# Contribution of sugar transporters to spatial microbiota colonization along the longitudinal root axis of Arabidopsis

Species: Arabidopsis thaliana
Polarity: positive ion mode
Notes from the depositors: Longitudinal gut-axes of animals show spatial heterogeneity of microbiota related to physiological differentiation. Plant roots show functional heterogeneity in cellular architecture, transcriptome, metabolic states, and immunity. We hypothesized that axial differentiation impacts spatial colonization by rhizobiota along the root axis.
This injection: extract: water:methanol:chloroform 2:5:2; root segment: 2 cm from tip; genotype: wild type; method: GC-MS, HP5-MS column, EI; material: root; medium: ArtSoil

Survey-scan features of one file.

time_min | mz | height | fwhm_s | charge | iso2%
6.07 | 63.005 | 1.0e4 | 2 | - | -
6.07 | 88.054 | 5.7e3 | 2 | - | -
6.07 | 104.011 | 4.9e3 | 1 | - | -
6.07 | 80.995 | 2.6e3 | 2 | - | -
6.09 | 71.083 | 2.6e3 | 2 | - | -
6.10 | 193.085 | 6.9e3 | 2 | 1 | -
6.10 | 115.001 | 6.3e3 | 2 | - | -
6.10 | 71.029 | 2.8e3 | 2 | - | -
6.10 | 192.084 | 2.1e4 | 1 | - | -
6.10 | 88.032 | 1.3e4 | 1 | - | -
6.10 | 61.009 | 1.0e4 | 3 | - | -
6.10 | 150.048 | 9.6e3 | 2 | - | -
6.10 | 129.033 | 8.2e3 | 2 | - | -
6.10 | 175.055 | 8.0e3 | 1 | 1 | -
6.10 | 101.038 | 7.9e3 | 1 | - | -
6.10 | 193.082 | 7.3e3 | 1 | 1 | -
6.10 | 66.520 | 6.0e3 | 2 | - | -
6.10 | 151.038 | 5.8e3 | 2 | 1 | -
6.10 | 67.015 | 4.9e3 | 1 | - | -
6.10 | 203.050 | 4.8e3 | 2 | - | -
6.10 | 103.001 | 4.6e3 | 2 | - | -
6.10 | 87.023 | 3.4e3 | 2 | - | -
6.10 | 70.021 | 2.9e3 | 2 | - | -
6.11 | 75.102 | 1.1e4 | 1 | - | -
6.11 | 105.016 | 2.9e3 | 1 | - | -
6.11 | 129.068 | 9.1e3 | 2 | - | -
6.12 | 173.094 | 5.6e3 | 2 | 1 | -
6.12 | 143.047 | 4.0e3 | 2 | 1 | -
6.13 | 168.058 | 8.1e3 | 1 | - | -
6.13 | 77.099 | 4.3e3 | 12 | - | -
6.13 | 242.075 | 3.5e3 | 2 | - | -
6.13 | 108.022 | 5.7e3 | 1 | - | -
6.13 | 118.046 | 5.1e3 | 1 | - | -
6.13 | 134.141 | 2.8e3 | 2 | 1 | -
6.17 | 221.078 | 7.0e3 | 1 | 1 | 13
6.18 | 147.169 | 4.0e3 | 4 | - | -
6.19 | 117.033 | 2.2e4 | 2 | - | -
6.19 | 129.034 | 6.3e3 | 1 | - | -
6.19 | 81.067 | 3.6e3 | 1 | - | -
6.19 | 132.055 | 3.1e3 | 1 | - | -
6.20 | 118.041 | 4.1e3 | 1 | - | -
6.25 | 103.053 | 3.1e3 | 2 | - | -
6.26 | 66.019 | 1.1e4 | 2 | - | -
6.26 | 177.071 | 1.1e4 | 1 | 1 | 10
6.26 | 131.034 | 8.9e3 | 14 | - | -
6.26 | 205.065 | 6.3e3 | 1 | 1 | -
6.26 | 161.077 | 4.0e3 | 1 | 1 | -
6.26 | 150.050 | 2.9e3 | 3 | - | -
6.27 | 207.027 | 1.7e4 | 1 | 1 | -
6.27 | 281.096 | 5.1e3 | 1 | 1 | 13
6.27 | 193.005 | 5.0e3 | 1 | - | -
6.27 | 209.016 | 4.5e3 | 1 | 1 | -
6.32 | 147.169 | 3.9e3 | 7 | - | -
6.39 | 146.064 | 4.1e3 | 1 | - | -
6.39 | 156.079 | 3.8e3 | 1 | - | -
6.39 | 174.090 | 2.7e3 | 1 | - | -
6.39 | 154.028 | 2.7e3 | 1 | 1 | -
6.40 | 71.059 | 8.7e3 | 2 | - | -
6.40 | 100.083 | 2.6e3 | 1 | 1 | -
6.41 | 110.018 | 8.6e3 | 2 | 1 | -
6.41 | 128.079 | 6.0e3 | 2 | - | -
6.41 | 170.018 | 3.0e3 | 1 | - | -
6.41 | 100.084 | 2.9e3 | 1 | - | -
6.45 | 154.027 | 1.8e4 | 1 | 1 | 5
6.45 | 173.094 | 1.7e4 | 1 | 1 | -
6.45 | 130.070 | 1.6e4 | 1 | - | -
6.45 | 117.069 | 1.2e4 | 1 | - | -
6.45 | 155.084 | 1.1e4 | 1 | 1 | -
6.45 | 115.054 | 6.9e3 | 1 | - | -
6.45 | 144.092 | 6.1e3 | 2 | 1 | -
6.45 | 81.068 | 3.8e3 | 1 | - | -
6.50 | 130.064 | 1.2e4 | 32 | - | -
6.50 | 201.124 | 4.8e3 | 1 | 1 | -
6.50 | 113.093 | 1.5e4 | 1 | 1 | 5
6.51 | 95.082 | 6.1e3 | 1 | - | -
6.51 | 71.083 | 5.5e3 | 1 | - | -
6.51 | 85.098 | 2.9e3 | 1 | - | -
6.54 | 105.030 | 4.7e3 | 2 | - | -
6.56 | 187.146 | 6.3e3 | 1 | 1 | -
6.56 | 103.053 | 4.2e3 | 1 | - | -
6.56 | 151.037 | 1.6e4 | 1 | - | -
6.56 | 274.045 | 4.1e3 | 1 | - | -
6.56 | 151.993 | 3.7e3 | 1 | - | -
6.56 | 152.034 | 3.0e3 | 1 | - | -
6.57 | 103.016 | 3.2e3 | 2 | - | -
6.57 | 190.102 | 4.8e3 | 2 | - | -
6.57 | 100.054 | 3.0e3 | 2 | - | -
6.57 | 71.083 | 2.6e3 | 2 | - | -
6.58 | 204.081 | 1.8e4 | 1 | - | -
6.58 | 131.033 | 9.9e3 | 9 | - | -
6.58 | 66.019 | 8.5e3 | 3 | - | -
6.69 | 117.034 | 3.9e3 | 2 | - | -
6.69 | 142.064 | 5.8e3 | 2 | - | -
6.69 | 143.052 | 2.7e3 | 1 | - | -
6.72 | 266.991 | 2.6e3 | 5 | - | -
6.75 | 97.086 | 1.4e4 | 1 | 1 | -
6.75 | 154.118 | 1.3e4 | 2 | 1 | -
6.75 | 83.083 | 1.2e4 | 1 | 1 | -
6.75 | 155.011 | 1.2e4 | 1 | - | -
6.75 | 139.131 | 1.1e4 | 1 | 1 | -
6.75 | 240.024 | 9.3e3 | 1 | 1 | 8
6.75 | 225.052 | 8.2e3 | 1 | 1 | 13
6.75 | 169.141 | 7.0e3 | 1 | 1 | -
6.75 | 278.097 | 6.1e3 | 1 | 1 | 13
6.75 | 332.067 | 6.0e3 | 1 | 1 | -
6.75 | 105.015 | 4.9e3 | 2 | - | -
6.75 | 67.052 | 4.7e3 | 2 | - | -
6.75 | 69.066 | 4.6e3 | 2 | - | -
6.75 | 221.077 | 4.0e3 | 2 | - | -
6.75 | 147.169 | 4.0e3 | 17 | - | -
6.75 | 96.081 | 4.0e3 | 1 | - | -
6.75 | 87.065 | 3.7e3 | 1 | - | -
6.75 | 88.017 | 3.7e3 | 2 | - | -
6.75 | 94.063 | 3.6e3 | 2 | - | -
6.75 | 111.101 | 3.3e3 | 1 | - | -
6.75 | 141.111 | 3.1e3 | 1 | - | -
6.75 | 151.036 | 2.7e3 | 1 | - | -
6.75 | 93.064 | 2.5e3 | 2 | - | -
6.75 | 205.054 | 2.5e3 | 2 | - | -
6.75 | 82.064 | 9.9e3 | 1 | - | -
6.75 | 124.108 | 9.4e3 | 1 | - | -
6.75 | 81.066 | 4.6e3 | 1 | - | -
6.75 | 126.087 | 4.2e3 | 1 | - | -
6.75 | 204.080 | 4.1e3 | 1 | - | -
6.75 | 103.068 | 3.4e3 | 2 | - | -
6.75 | 122.093 | 3.3e3 | 1 | - | -
6.78 | 266.991 | 3.0e3 | 2 | - | -
6.80 | 325.103 | 1.2e4 | 1 | 1 | 18
6.80 | 265.012 | 6.5e3 | 1 | - | -
6.80 | 207.026 | 6.1e3 | 2 | 1 | -
6.80 | 248.979 | 5.0e3 | 1 | 1 | 21
6.80 | 248.981 | 4.9e3 | 2 | - | -
6.80 | 190.995 | 2.5e3 | 2 | - | -
6.82 | 82.064 | 7.9e3 | 1 | - | -
6.82 | 81.066 | 4.7e3 | 1 | - | -
6.82 | 67.052 | 4.5e3 | 2 | - | -
6.82 | 126.087 | 4.3e3 | 1 | - | -
6.82 | 94.063 | 3.8e3 | 1 | - | -
6.82 | 97.086 | 1.2e4 | 1 | - | -
6.82 | 154.118 | 1.1e4 | 1 | - | -
6.82 | 83.083 | 1.1e4 | 2 | 1 | -
6.82 | 139.131 | 1.1e4 | 1 | 1 | -
6.82 | 124.108 | 8.5e3 | 1 | 1 | -
6.82 | 169.141 | 6.9e3 | 1 | 1 | -
6.82 | 69.066 | 5.0e3 | 2 | - | -
6.82 | 96.081 | 3.5e3 | 1 | - | -
6.82 | 111.101 | 3.3e3 | 2 | - | -
6.82 | 87.064 | 3.2e3 | 1 | - | -
6.82 | 141.110 | 2.8e3 | 1 | - | -
6.82 | 122.094 | 2.8e3 | 1 | - | -
6.82 | 95.078 | 2.5e3 | 2 | - | -
6.84 | 100.036 | 3.7e3 | 1 | - | -
6.86 | 131.080 | 4.6e3 | 1 | - | -
6.90 | 145.064 | 3.6e3 | 1 | - | -
6.90 | 266.991 | 3.2e3 | 6 | - | -
6.92 | 125.038 | 4.8e3 | 1 | - | -
6.92 | 169.027 | 2.7e3 | 2 | - | -
6.93 | 225.052 | 5.9e3 | 1 | - | -
6.93 | 221.077 | 4.1e3 | 1 | - | -
6.93 | 205.047 | 3.4e3 | 1 | - | -
6.93 | 110.018 | 8.0e3 | 2 | 1 | -
6.96 | 152.048 | 9.1e3 | 2 | 1 | 6
6.96 | 167.071 | 3.5e3 | 1 | 1 | -
7.01 | 189.061 | 6.2e3 | 2 | - | -
7.01 | 147.465 | 5.0e3 | 1 | - | -
7.01 | 62.009 | 4.1e3 | 2 | - | -
7.01 | 191.188 | 3.1e3 | 1 | - | -
7.01 | 71.029 | 1.9e4 | 1 | - | -
7.01 | 116.014 | 1.9e4 | 1 | - | -
7.01 | 158.005 | 1.6e4 | 1 | 1 | -
7.01 | 113.021 | 1.5e4 | 1 | - | -
7.01 | 136.040 | 1.5e4 | 1 | - | -
7.01 | 143.989 | 1.3e4 | 1 | - | -
7.01 | 176.037 | 1.2e4 | 1 | - | -
7.01 | 99.013 | 1.0e4 | 1 | - | -
7.01 | 86.970 | 9.2e3 | 2 | - | -
7.01 | 121.023 | 8.9e3 | 1 | - | -
7.01 | 87.002 | 8.4e3 | 1 | - | -
7.01 | 165.059 | 7.9e3 | 1 | - | -
7.01 | 129.974 | 7.9e3 | 1 | - | -
7.01 | 66.519 | 7.6e3 | 1 | - | -
7.01 | 189.063 | 7.4e3 | 2 | - | -
7.01 | 144.061 | 6.9e3 | 1 | - | -
7.01 | 104.000 | 6.6e3 | 1 | - | -
7.01 | 62.996 | 6.6e3 | 1 | - | -
7.01 | 114.020 | 6.1e3 | 1 | - | -
7.01 | 147.436 | 5.9e3 | 1 | - | -
7.01 | 113.943 | 5.3e3 | 1 | - | -
7.01 | 147.407 | 5.2e3 | 1 | - | -
7.01 | 79.120 | 5.1e3 | 111 | - | -
7.01 | 137.028 | 4.9e3 | 1 | - | -
7.01 | 67.016 | 4.8e3 | 2 | - | -
7.01 | 73.330 | 4.0e3 | 1 | - | -
7.01 | 84.996 | 3.9e3 | 1 | - | -
7.01 | 145.069 | 3.8e3 | 2 | - | -
7.01 | 79.505 | 3.2e3 | 1 | - | -
7.01 | 147.526 | 2.8e3 | 1 | - | -
7.01 | 73.374 | 2.7e3 | 1 | - | -
7.01 | 224.073 | 2.6e3 | 2 | - | -
7.01 | 239.095 | 2.5e3 | 1 | - | -
